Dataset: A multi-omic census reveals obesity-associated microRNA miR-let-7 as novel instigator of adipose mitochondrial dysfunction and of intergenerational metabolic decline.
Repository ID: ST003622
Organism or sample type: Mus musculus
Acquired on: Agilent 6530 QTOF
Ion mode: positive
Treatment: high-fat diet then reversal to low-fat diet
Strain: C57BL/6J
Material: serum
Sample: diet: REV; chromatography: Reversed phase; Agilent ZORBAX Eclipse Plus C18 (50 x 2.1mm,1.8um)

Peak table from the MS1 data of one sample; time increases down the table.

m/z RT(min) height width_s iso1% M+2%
407.065 3.50 9.2e2 4 - -
204.041 3.50 9.0e2 3 - -
549.168 3.50 7.4e2 2 - -
265.008 3.50 7.1e2 2 - -
385.086 3.50 2.5e3 3 31 -
105.065 3.50 1.7e3 4 - -
369.114 3.50 1.3e3 1 - -
265.817 3.50 1.2e3 2 - -
398.222 3.50 8.0e2 2 - -
556.171 3.50 7.4e2 3 - -
113.965 3.50 7.3e2 2 - -
397.110 3.50 7.1e2 2 - -
542.183 3.50 7.0e2 2 - -
320.096 3.50 6.9e2 2 - -
795.433 3.50 6.8e2 2 - -
250.037 3.51 1.5e3 2 - -
167.015 3.51 1.5e3 4 - -
148.077 3.51 1.1e3 2 - -
594.123 3.51 1.0e3 3 - -
407.070 3.51 7.7e2 3 - -
190.106 3.51 7.3e2 2 - -
171.993 3.51 7.1e2 8 - -
210.050 3.51 2.4e3 4 - -
123.055 3.52 7.1e2 5 - -
122.966 3.53 1.0e3 4 - -
184.989 3.53 7.8e2 4 - -
102.128 3.54 1.2e3 38 - -
250.093 3.55 2.4e3 2 - -
172.956 3.55 1.3e3 8 - -
305.086 3.55 2.1e3 3 - -
173.078 3.55 8.9e2 2 - -
159.969 3.55 8.6e2 3 - -
195.123 3.55 7.3e2 2 - -
136.051 3.56 2.3e3 8 - -
91.504 3.56 7.9e2 8 - -
197.998 3.56 6.7e2 3 - -
151.097 3.56 7.3e2 2 - -
86.096 3.57 9.1e2 20 - -
850.363 3.57 1.2e3 2 - -
537.268 3.57 9.2e2 2 - -
258.146 3.57 8.1e2 2 - -
311.070 3.57 7.4e2 3 - -
417.704 3.58 3.7e3 2 48 -
418.694 3.58 3.6e3 2 43 -
425.684 3.58 3.2e3 2 - -
373.035 3.58 2.7e3 2 - -
487.739 3.58 2.0e3 2 67 -
433.168 3.58 1.8e3 3 - -
866.327 3.58 1.8e3 2 - -
426.195 3.58 1.5e3 2 - -
856.374 3.58 1.5e3 2 51 -
110.012 3.58 1.1e3 13 - -
284.126 3.58 1.1e3 2 - -
888.319 3.58 9.4e2 2 - -
161.541 3.58 7.9e2 2 - -
243.098 3.59 3.2e3 2 - -
555.279 3.59 1.5e3 2 - -
241.029 3.59 1.4e3 3 - -
99.045 3.59 1.4e3 4 - -
81.034 3.59 1.1e3 2 - -
393.136 3.59 9.0e2 2 - -
179.033 3.59 8.3e2 2 - -
342.207 3.59 8.1e2 3 - -
265.081 3.59 3.2e3 3 - -
117.055 3.59 1.8e3 2 - -
128.066 3.59 1.6e3 2 - -
71.049 3.59 1.5e3 2 - -
432.140 3.59 1.4e3 2 - -
173.075 3.59 8.7e2 1 - -
257.099 3.60 1.5e3 2 - -
237.088 3.60 2.2e3 3 - -
370.161 3.60 1.6e3 2 - -
355.078 3.61 1.7e3 3 - -
184.985 3.61 1.2e3 7 - -
100.182 3.61 7.5e2 4 - -
307.086 3.61 9.7e2 2 - -
140.961 3.61 8.3e2 3 - -
130.044 3.61 8.0e2 2 - -
100.185 3.61 7.3e2 2 - -
318.152 3.62 4.2e3 2 - -
173.080 3.62 1.4e3 1 - -
176.092 3.62 1.3e3 4 - -
186.075 3.62 7.6e2 13 - -
310.126 3.62 1.5e3 2 - -
194.008 3.62 9.8e2 2 - -
201.994 3.63 1.7e3 3 - -
345.988 3.63 1.3e3 3 - -
276.006 3.63 1.0e3 3 - -
214.047 3.63 7.6e2 3 - -
116.071 3.63 2.5e3 4 - -
151.095 3.63 1.0e3 9 - -
253.119 3.63 8.6e2 2 - -
183.987 3.64 7.6e2 7 - -
181.988 3.64 7.2e2 8 - -
197.997 3.64 6.9e2 6 - -
156.040 3.65 1.1e3 4 - -
159.968 3.65 1.1e3 10 - -
143.994 3.65 6.8e2 2 - -
179.125 3.65 1.3e3 5 - -
224.126 3.65 9.3e2 7 - -
173.078 3.66 2.1e3 6 - -
68.994 3.66 9.6e2 18 - -
195.992 3.66 9.0e2 4 - -
172.961 3.66 9.4e2 3 - -
262.164 3.67 1.5e3 2 - -
154.967 3.67 1.4e3 27 - -
42.034 3.67 7.4e2 9 - -
318.152 3.67 4.2e3 2 - -
219.134 3.67 2.3e3 2 - -
407.105 3.67 2.1e3 2 - -
183.059 3.67 1.3e3 2 - -
142.962 3.67 7.2e2 5 - -
223.988 3.68 1.1e3 5 - -
224.130 3.68 9.4e2 9 - -
333.106 3.69 1.1e3 3 - -
407.211 3.69 8.4e2 2 - -
110.009 3.70 9.4e2 3 - -
272.111 3.70 3.9e3 3 22 -
257.101 3.70 1.9e3 3 - -
156.044 3.70 1.3e3 6 - -
100.185 3.70 1.1e3 4 - -
221.093 3.71 1.8e3 9 - -
154.971 3.71 1.2e3 7 - -
319.131 3.71 8.1e2 2 - -
182.080 3.71 1.8e3 3 - -
392.187 3.71 1.6e3 2 - -
160.097 3.71 1.4e3 2 - -
233.099 3.71 7.0e2 2 - -
208.132 3.72 1.2e3 5 - -
106.086 3.73 3.4e3 9 - -
460.195 3.73 2.0e3 2 - -
136.053 3.73 1.6e3 3 - -
230.136 3.73 1.1e3 2 - -
113.964 3.73 9.4e2 7 - -
334.183 3.73 7.6e2 1 - -
263.077 3.73 1.2e3 16 - -
195.995 3.73 1.2e3 33 - -
149.987 3.73 9.5e2 13 - -
124.089 3.73 7.0e2 2 - -
136.050 3.74 1.9e3 3 - -
145.046 3.74 1.3e3 7 - -
419.315 3.74 8.4e2 2 - -
109.078 3.74 7.8e2 6 - -
140.961 3.74 6.9e2 5 - -
359.193 3.75 1.8e3 3 - -
152.023 3.75 7.6e2 2 - -
280.140 3.75 3.8e3 1 - -
116.976 3.75 1.5e3 21 - -
216.088 3.76 3.1e3 2 - -
178.053 3.76 2.6e3 2 - -
90.010 3.76 1.0e3 11 - -
252.073 3.76 8.3e2 2 - -
117.039 3.77 2.3e3 1 - -
240.180 3.77 1.6e3 3 - -
45.034 3.77 1.1e3 2 - -
184.985 3.77 7.1e2 3 - -
89.060 3.77 3.5e3 2 - -
177.112 3.77 1.9e3 2 - -
151.095 3.77 1.3e3 3 - -
125.026 3.78 1.6e3 2 - -
151.035 3.78 8.3e2 9 - -
197.999 3.78 7.0e2 3 - -
203.139 3.78 2.3e3 2 - -
183.988 3.78 7.6e2 4 - -
233.147 3.79 3.0e3 2 - -
447.181 3.79 2.4e3 2 - -
132.013 3.79 1.0e3 4 - -
713.219 3.79 3.4e3 1 37 -
484.757 3.79 2.3e3 2 63 -
189.123 3.79 1.6e3 2 - -
472.174 3.79 8.3e2 2 - -
103.040 3.80 1.5e3 4 - -
376.172 3.80 9.2e2 3 - -
157.083 3.80 6.8e2 3 - -
637.183 3.80 6.8e2 1 - -
401.095 3.81 3.8e3 2 - -
451.131 3.81 3.7e3 2 - -
601.300 3.81 2.4e3 2 62 -
417.061 3.81 2.4e3 2 17 -
269.039 3.81 1.7e3 2 - -
419.317 3.81 9.9e2 5 - -
423.074 3.81 8.1e2 2 - -
394.165 3.81 7.8e2 3 - -
240.108 3.81 1.0e3 3 - -
116.071 3.81 9.7e2 2 - -
923.232 3.81 6.8e2 2 - -
539.248 3.82 2.9e3 2 38 -
359.834 3.82 2.1e3 3 - -
360.182 3.82 1.3e3 3 - -
347.187 3.82 1.2e3 2 65 -
229.154 3.82 1.1e3 1 - -
228.133 3.82 9.0e2 2 - -
184.987 3.82 8.9e2 4 - -
340.197 3.82 4.0e3 2 20 -
532.260 3.82 3.0e3 2 45 -
355.172 3.82 2.2e3 2 - -
365.495 3.82 1.8e3 2 - -
364.825 3.82 1.0e3 2 - -
437.163 3.82 9.0e2 2 - -
812.413 3.82 8.3e2 1 - -
